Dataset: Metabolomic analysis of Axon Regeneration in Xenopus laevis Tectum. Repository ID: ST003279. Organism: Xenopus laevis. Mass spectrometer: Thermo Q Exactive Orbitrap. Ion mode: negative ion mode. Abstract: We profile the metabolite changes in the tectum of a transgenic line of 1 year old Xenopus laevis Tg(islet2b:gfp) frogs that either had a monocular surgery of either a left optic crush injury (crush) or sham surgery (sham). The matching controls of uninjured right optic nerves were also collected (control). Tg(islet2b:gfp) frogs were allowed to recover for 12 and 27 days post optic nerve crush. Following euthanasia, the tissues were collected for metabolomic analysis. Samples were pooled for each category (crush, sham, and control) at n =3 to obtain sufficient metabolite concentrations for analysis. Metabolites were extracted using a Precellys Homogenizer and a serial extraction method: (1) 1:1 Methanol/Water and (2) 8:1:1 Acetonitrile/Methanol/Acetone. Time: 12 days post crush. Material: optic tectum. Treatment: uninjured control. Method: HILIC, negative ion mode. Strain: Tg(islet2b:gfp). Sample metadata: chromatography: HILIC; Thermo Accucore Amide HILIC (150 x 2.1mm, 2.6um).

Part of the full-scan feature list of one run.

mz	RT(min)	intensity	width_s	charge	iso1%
91.0024	0.08	1.6e6	3	-	-
112.9844	0.27	7.1e5	9	-	-
134.8639	0.27	3.0e5	10	-	-
155.8733	0.27	2.8e5	10	-	-
189.8575	0.27	2.4e5	9	1	3
134.8640	0.43	2.9e5	8	-	-
91.0024	0.48	7.1e5	4	1	0
112.9844	0.52	7.4e5	12	-	-
214.8796	0.52	5.8e5	8	1	2
132.8668	0.52	5.7e5	12	-	-
187.8604	0.52	5.3e5	8	1	2
134.8639	0.52	3.4e5	4	-	-
235.0835	0.52	3.3e5	12	-	-
155.8733	0.52	2.9e5	10	-	-
241.8989	0.52	2.3e5	7	1	2
112.9844	0.66	5.5e5	7	-	-
91.0024	0.66	3.8e5	6	-	-
112.9844	0.69	5.7e5	7	-	-
91.0024	0.73	1.2e6	4	-	-
91.0024	0.76	1.8e6	3	1	6
112.9844	0.80	1.2e6	14	-	-
132.8668	0.80	9.9e5	6	-	-
187.8604	0.80	7.6e5	5	-	-
214.8796	0.80	6.9e5	5	1	2
235.0835	0.80	6.1e5	7	1	11
134.8639	0.80	5.2e5	3	-	-
189.8575	0.80	5.0e5	5	1	2
155.8733	0.80	4.2e5	7	-	-
160.8412	0.80	2.4e5	4	-	-
91.0024	0.81	1.1e6	3	1	10
91.0024	0.88	2.2e6	3	1	2
132.8668	0.88	1.3e6	4	-	-
187.8604	0.88	9.7e5	4	1	2
214.8796	0.88	9.7e5	4	1	2
235.0835	0.88	7.1e5	7	1	10
134.8639	0.88	6.5e5	6	-	-
155.8733	0.88	5.4e5	8	-	-
241.8989	0.88	3.6e5	4	1	2
136.8621	0.88	3.5e5	3	-	-
160.8412	0.88	2.9e5	4	1	3
134.8648	0.88	2.8e5	14	-	-
146.9650	0.88	2.6e5	4	-	-
91.0025	0.95	1.2e6	6	-	-
112.9845	0.95	7.8e5	5	-	-
112.9845	1.02	9.8e5	9	-	-
91.0024	1.06	1.9e6	4	1	0
132.8668	1.06	8.9e5	8	-	-
187.8605	1.06	6.1e5	7	1	3
214.8797	1.06	5.3e5	7	-	-
134.8640	1.07	4.2e5	7	-	-
136.8621	1.07	2.6e5	10	-	-
134.8645	1.13	3.2e5	9	-	-
91.0024	1.28	1.8e6	6	1	0
112.9845	1.34	9.2e5	5	-	-
112.9844	1.41	1.1e6	9	-	-
134.8639	1.41	4.3e5	20	-	-
155.8733	1.41	4.2e5	18	-	-
162.9816	1.41	2.5e5	31	-	-
132.8668	1.44	8.2e5	5	-	-
136.8621	1.46	2.4e5	23	-	-
91.0024	1.48	1.1e6	9	-	-
112.9844	1.55	8.8e5	3	-	-
112.9844	1.65	9.6e5	4	-	-
132.8668	1.67	1.8e6	5	-	-
134.8642	1.67	1.2e6	4	-	-
187.8605	1.67	1.1e6	5	1	2
214.8797	1.67	1.0e6	5	1	2
235.0836	1.67	9.1e5	10	-	-
136.8621	1.67	4.4e5	6	-	-
241.8990	1.67	3.6e5	4	1	2
221.8003	1.67	3.3e5	12	-	-
160.8413	1.67	3.2e5	4	1	2
162.9816	1.69	3.1e5	18	-	-
132.8668	1.70	1.0e6	5	-	-
221.8003	1.74	2.4e5	5	-	-
91.0024	1.76	2.0e6	7	-	-
112.9844	1.86	1.5e6	6	-	-
132.8668	1.86	1.1e6	9	-	-
162.9816	1.86	3.3e5	9	-	-
112.9844	1.95	1.3e6	6	-	-
221.8003	1.98	3.3e5	9	-	-
91.0024	2.00	2.4e6	9	-	-
112.9844	2.00	1.9e6	8	-	-
162.9816	2.00	3.9e5	9	-	-
189.8575	2.00	3.0e5	18	-	-
178.9766	2.00	2.6e5	25	1	4
91.0024	2.03	6.5e5	3	-	-
91.0024	2.05	2.2e6	4	-	-
218.0932	2.09	3.6e5	26	1	12
91.0024	2.10	9.6e5	8	-	-
134.8639	2.10	5.0e5	6	-	-
136.8620	2.12	2.9e5	4	-	-
112.9844	2.14	1.8e6	12	-	-
91.0024	2.19	3.8e6	10	1	2
132.8668	2.24	1.2e6	12	-	-
91.0024	2.26	1.2e6	5	-	-
134.8641	2.26	8.2e5	8	-	-
91.0025	2.30	2.5e6	6	1	3
132.8668	2.31	1.6e6	6	-	-
160.8412	2.31	2.5e5	19	-	-
